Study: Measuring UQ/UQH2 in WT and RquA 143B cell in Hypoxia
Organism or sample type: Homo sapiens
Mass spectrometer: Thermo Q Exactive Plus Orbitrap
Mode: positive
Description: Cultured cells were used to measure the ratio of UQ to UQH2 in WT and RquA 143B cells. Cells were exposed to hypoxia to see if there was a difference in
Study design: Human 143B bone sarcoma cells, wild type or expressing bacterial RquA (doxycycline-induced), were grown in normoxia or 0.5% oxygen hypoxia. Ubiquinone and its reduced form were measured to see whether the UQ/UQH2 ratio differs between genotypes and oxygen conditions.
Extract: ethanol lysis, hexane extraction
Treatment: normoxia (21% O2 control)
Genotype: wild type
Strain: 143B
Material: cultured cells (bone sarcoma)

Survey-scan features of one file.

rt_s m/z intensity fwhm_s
268 778.570 7.7e5 4
268 702.545 2.5e5 4
268 659.519 2.1e5 3
268 781.579 6.1e6 2
268 720.557 1.2e6 5
268 719.577 8.0e5 6
268 764.517 7.1e5 4
268 708.542 4.7e5 6
268 752.560 4.5e5 4
268 746.571 5.6e6 4
268 808.580 5.6e6 4
268 807.592 5.5e6 2
268 812.705 3.8e6 3
268 744.590 2.0e6 6
268 754.575 1.8e6 3
268 730.571 3.0e5 5
268 777.618 2.2e5 3
268 786.598 1.5e7 5
268 758.570 1.2e7 5
268 733.557 4.4e6 5
268 762.591 2.5e6 5
268 753.583 1.9e6 3
268 650.648 1.1e6 3
268 797.588 1.0e6 4
268 605.540 6.2e5 2
268 771.605 5.8e5 5
268 974.748 5.7e5 3
268 776.640 4.9e5 2
268 802.646 4.6e5 3
268 774.604 4.3e5 5
268 772.594 3.9e5 5
268 749.593 2.9e5 5
268 717.426 2.6e5 2
268 667.531 5.8e5 2
268 641.513 5.7e5 2
268 804.585 4.7e5 4
268 722.562 2.1e5 5
269 815.711 1.9e5 4
269 834.666 4.6e6 4
269 788.605 2.1e6 5
269 836.617 8.6e5 4
269 703.573 5.9e5 5
269 668.520 2.3e5 1
269 705.489 1.9e5 2
269 760.585 2.1e7 5
269 732.554 9.6e6 5
269 784.571 4.2e6 3
269 718.574 1.8e6 6
269 779.591 1.4e6 3
269 690.539 1.1e6 5
269 689.513 1.1e6 2
269 663.495 1.1e6 2
269 692.557 8.0e5 6
269 763.593 5.4e5 5
269 769.568 5.1e5 3
269 684.555 5.0e5 2
269 850.647 4.6e5 5
269 658.537 4.1e5 2
269 805.599 3.7e5 4
269 679.468 3.3e5 2
269 862.630 3.0e5 5
269 852.692 3.0e5 3
269 775.606 2.3e5 5
269 824.575 2.0e5 1
269 669.544 1.9e5 3
269 734.568 5.1e6 5
269 706.538 3.7e6 5
269 770.603 1.1e6 6
269 716.558 1.0e6 5
269 623.521 8.5e5 2
269 790.566 2.9e5 5
269 766.562 1.0e6 3
269 837.607 4.1e5 2
269 793.579 7.9e5 1
269 624.630 2.4e5 2
269 737.564 2.3e5 5
269 830.721 2.3e5 2
269 613.477 3.3e5 2
270 824.712 5.5e5 2
270 617.511 3.1e5 2
270 816.575 2.0e5 5
270 780.554 1.4e6 2
270 728.522 4.0e5 2
270 792.579 1.5e6 2
270 649.537 4.6e5 2
270 846.682 1.3e6 2
270 680.479 4.1e5 2
270 629.373 3.5e5 1
270 830.554 2.5e5 3
270 640.489 1.8e5 2
270 688.625 8.3e5 2
270 769.595 4.1e5 3
270 652.451 3.5e5 1
270 687.614 3.4e5 2
270 856.584 1.9e5 3
270 607.391 7.5e5 2
270 639.497 4.2e5 3
270 666.640 3.7e5 3
270 819.610 3.6e5 6
270 798.680 2.9e5 2
270 664.628 2.4e5 2
270 799.697 2.2e5 2
270 814.569 2.1e5 3
270 621.542 1.9e5 3
270 821.636 7.2e5 6
270 624.413 2.1e5 1
270 792.578 1.8e6 2
270 686.604 7.5e5 2
270 646.620 2.9e5 2
271 820.648 1.3e6 2
271 835.606 5.4e5 1
271 681.484 2.6e5 2
271 659.527 1.7e6 1
271 631.496 1.3e6 1
271 608.416 7.7e5 2
271 768.582 9.2e5 9
271 699.553 4.2e5 1
271 812.612 3.8e5 1
271 619.519 2.4e5 2
271 666.512 2.3e5 2
271 794.601 1.3e6 4
271 810.585 4.2e5 1
271 793.609 2.1e6 3
272 767.593 1.2e6 5
272 661.437 3.6e5 2
273 618.583 2.6e5 3
273 600.570 2.1e5 3
273 640.565 1.9e5 3
273 647.459 1.3e6 2
273 692.519 3.6e5 1
273 614.545 2.5e5 3
273 669.440 1.9e5 2
274 666.576 4.2e5 2
274 644.598 4.2e5 3
274 626.587 3.6e5 3
274 627.457 9.5e5 2
275 838.717 4.3e5 2
275 615.495 3.1e5 1
275 692.556 3.0e5 2
275 860.696 7.3e5 3
275 806.552 1.8e5 2
276 834.684 3.5e6 3
276 812.701 1.5e6 6
276 651.553 4.9e5 2
276 924.270 2.7e5 2
277 850.654 5.5e5 4
277 615.633 2.3e5 5
277 623.386 3.7e5 2
278 794.702 6.9e5 5
278 663.688 4.8e5 1
278 774.576 1.9e5 3
279 701.409 2.8e6 3
279 726.461 1.1e6 2
279 680.479 1.4e7 4
279 607.391 2.6e6 2
279 764.557 2.8e5 3
279 722.514 2.1e5 4
279 663.454 7.7e7 3
279 685.434 6.8e6 3
279 708.511 6.3e6 5
279 736.542 6.0e6 3
279 750.523 9.1e5 4
279 663.222 5.2e5 3
279 763.566 3.3e5 5
279 663.154 2.1e5 3
279 731.489 6.7e5 4
279 836.578 2.6e5 3
280 837.563 1.9e5 2
281 632.629 1.9e5 1
281 821.643 7.9e5 2
282 836.683 4.4e5 2
282 643.525 2.6e5 1
282 814.706 4.0e5 8
282 834.674 1.5e6 2
282 808.582 1.5e6 4
282 718.573 7.3e5 3
282 796.593 6.6e5 3
282 770.604 5.0e5 3
282 795.627 4.9e5 2
282 745.592 4.3e5 3
282 766.571 4.2e5 4
282 692.557 3.6e5 3
282 690.539 3.3e5 3
282 634.614 2.6e5 2
282 848.696 2.4e5 3
282 638.569 2.1e5 2
282 760.584 8.2e6 3
282 786.600 6.2e6 3
282 758.569 4.9e6 3
282 732.554 3.8e6 3
282 746.570 2.1e6 3
282 784.584 2.1e6 3
282 734.568 2.0e6 3
282 706.537 1.5e6 3
282 617.507 5.2e5 2
282 720.557 5.2e5 3
282 716.555 4.3e5 3
282 794.692 3.9e5 1
282 764.518 2.4e5 4
282 763.589 2.3e5 3
